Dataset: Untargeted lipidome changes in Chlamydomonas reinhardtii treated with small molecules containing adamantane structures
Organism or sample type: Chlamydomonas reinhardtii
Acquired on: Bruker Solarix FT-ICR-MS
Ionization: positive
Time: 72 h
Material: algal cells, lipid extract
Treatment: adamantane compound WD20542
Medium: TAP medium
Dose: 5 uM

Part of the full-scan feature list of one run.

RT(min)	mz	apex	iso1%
26.72	1495.063	3.3e7	-
26.72	1471.120	1.6e7	-
26.73	183.664	1.8e7	-
26.73	1467.680	1.0e7	-
26.74	1468.049	1.2e8	-
26.74	183.648	2.2e7	-
26.74	1467.785	1.3e7	90
26.74	820.650	1.0e7	-
26.75	734.546	6.1e9	42
26.75	367.288	5.4e8	43
26.75	367.321	2.2e8	39
26.75	367.273	1.9e8	43
26.75	244.869	1.5e8	42
26.75	1469.108	8.7e7	49
26.75	244.862	8.2e7	40
26.75	792.593	6.8e7	-
26.75	244.884	6.7e7	41
26.75	183.656	5.0e7	-
26.75	1494.055	3.1e7	-
26.75	735.684	2.9e7	-
26.75	735.466	2.3e7	-
26.75	183.908	1.9e7	-
26.75	183.665	1.8e7	-
26.75	1496.077	1.5e7	-
26.75	733.545	1.5e7	-
26.75	183.899	1.1e7	-
26.75	756.542	9.9e6	47
26.75	794.621	9.9e6	17
26.75	183.903	9.1e6	-
26.76	367.304	2.8e8	39
26.76	244.876	2.0e8	37
26.76	183.660	3.2e7	-
26.76	183.652	2.1e7	-
26.76	183.911	1.1e7	-
26.76	1468.686	1.0e7	36
26.79	766.603	3.8e7	56
26.79	183.665	1.8e7	-
26.82	793.610	4.5e7	-
26.84	819.650	1.7e7	-
26.85	819.624	4.0e7	37
26.85	792.619	2.5e7	-
26.85	767.628	1.0e7	-
26.85	766.573	9.8e6	57
26.86	736.612	1.1e7	-
26.90	792.444	8.8e6	-
26.93	894.684	1.6e7	56
26.94	734.639	4.8e7	-
26.94	734.695	1.8e7	-
26.94	792.520	1.2e7	-
26.95	868.673	3.8e7	52
26.95	819.593	1.0e7	-
26.96	367.250	9.7e6	-
26.97	734.520	4.5e8	-
26.97	367.314	3.4e7	64
26.97	244.866	2.2e7	-
26.97	245.182	9.5e6	-
26.98	245.215	9.8e6	-
26.99	735.586	1.5e8	-
26.99	735.644	3.0e7	-
27.02	367.785	8.8e7	-
27.05	734.444	4.6e7	-
27.05	183.659	2.2e7	-
27.05	869.692	1.7e7	-
27.05	762.575	1.1e7	-
27.06	735.677	1.3e7	-
27.06	380.288	1.2e7	-
27.06	737.534	1.1e7	17
27.06	928.572	9.9e6	-
27.07	760.534	8.7e7	-
27.07	367.795	1.2e7	-
27.08	761.570	3.8e7	-
27.08	792.604	2.9e7	-
27.08	894.708	2.1e7	60
27.08	868.641	1.9e7	58
27.09	868.697	2.6e7	-
27.09	819.639	1.7e7	-
27.09	894.651	1.5e7	61
27.09	183.662	9.5e6	-
27.12	183.663	9.5e6	-
27.13	792.563	2.5e7	49
27.13	183.650	1.4e7	-
27.14	244.871	4.8e7	-
27.15	244.878	2.3e7	-
27.15	367.326	1.7e7	-
27.15	819.593	1.5e7	49
27.16	734.583	2.8e8	-
27.16	734.429	1.3e8	-
27.16	760.593	3.1e7	49
27.16	183.651	1.6e7	-
27.17	367.309	4.9e7	-
27.19	870.700	3.4e7	54
27.19	896.713	2.0e7	-
27.19	367.251	9.5e6	-
27.20	736.477	1.3e7	-
27.21	760.478	2.0e7	51
27.25	844.642	9.1e6	68
27.27	367.318	1.0e7	-
27.28	734.473	7.7e7	-
27.28	844.692	1.2e7	53
27.29	244.860	1.0e7	-
27.31	870.651	3.6e7	58
27.31	870.584	1.9e7	58
27.31	435.337	1.2e7	54
27.33	870.726	4.3e7	61
27.36	844.708	9.9e6	-
27.41	897.663	1.4e7	-
27.45	896.740	2.8e7	64
27.45	896.659	2.2e7	-
27.45	896.589	1.3e7	61
27.49	782.773	1.0e7	-
27.51	792.624	9.2e6	48
27.54	898.756	1.8e7	61
27.55	846.727	2.3e7	62
27.57	846.594	9.1e6	59
27.58	846.655	1.7e7	56
27.60	872.743	1.1e8	57
27.60	436.345	2.0e7	62
27.61	872.665	6.8e7	56
27.61	872.600	3.8e7	60
27.61	898.673	1.5e7	64
27.61	391.376	1.5e7	-
27.61	436.362	1.2e7	53
27.64	872.544	1.4e7	55
27.64	940.805	1.1e7	69
27.66	782.775	2.5e7	-
27.66	1637.380	1.4e7	112
27.66	823.729	9.6e6	-
27.68	824.751	1.1e7	-
27.69	782.702	1.8e8	-
27.70	784.709	2.4e7	-
27.71	391.831	3.5e7	4
27.71	1547.153	1.7e7	-
27.71	783.539	1.6e7	25
27.72	783.589	3.9e7	27
27.72	850.686	3.3e7	53
27.72	391.845	1.8e7	-
27.72	391.853	1.0e7	-
27.74	1547.328	9.3e7	111
27.74	1546.872	1.5e7	109
27.74	425.354	9.8e6	56
27.75	782.640	1.3e8	73
27.75	783.707	8.4e7	-
27.75	782.534	2.8e7	-
27.75	1548.156	1.9e7	55
27.76	391.343	2.1e7	-
27.76	824.677	9.5e6	57
27.77	391.351	3.0e7	-
27.78	783.683	1.2e8	-
27.78	782.587	6.7e7	-
27.78	391.329	6.7e7	13
27.78	735.553	1.1e7	-
27.78	260.894	9.1e6	-
27.79	736.530	9.8e6	46
27.81	784.688	4.8e7	-
27.82	1645.008	9.6e6	103
27.84	782.680	3.3e8	-
27.84	391.351	3.2e7	15
27.84	391.376	1.5e7	11
27.89	874.758	6.4e7	61
27.89	874.677	3.8e7	63
27.89	874.614	2.6e7	59
27.89	942.818	9.4e6	64
27.90	848.667	1.9e7	59
27.90	437.352	1.3e7	54
27.91	848.746	3.4e7	56
27.91	848.608	1.5e7	58
27.91	849.717	1.4e7	-
27.92	900.686	9.7e6	67
27.97	900.772	1.7e7	61
28.08	734.554	1.8e7	-
28.10	762.603	2.7e7	51
28.11	850.727	2.1e7	-
28.11	710.537	1.8e7	45
28.16	1004.845	9.4e6	73
28.18	876.773	5.4e7	58
28.19	850.757	4.4e7	57
28.19	876.695	3.9e7	60
28.19	876.629	2.1e7	59
28.19	438.360	1.3e7	61
28.22	850.686	3.7e7	55
28.22	850.623	1.9e7	57
28.22	425.354	1.1e7	56
28.25	710.577	4.7e7	44
28.29	736.488	6.8e7	-
28.31	184.149	1.0e7	-
28.31	734.521	1.0e7	-
28.32	762.494	2.9e7	50
28.32	381.281	2.2e7	47
28.33	710.479	1.9e7	45
28.35	355.270	1.4e7	43
28.39	368.259	1.3e7	-
28.39	184.146	9.0e6	-
28.40	710.527	6.7e7	43
28.40	355.282	1.1e7	43
28.41	762.547	1.1e8	42
28.41	762.609	4.5e7	48
28.41	381.295	1.8e7	42
28.43	762.582	7.4e7	52
28.43	736.699	1.2e7	-
28.45	736.442	1.6e8	-
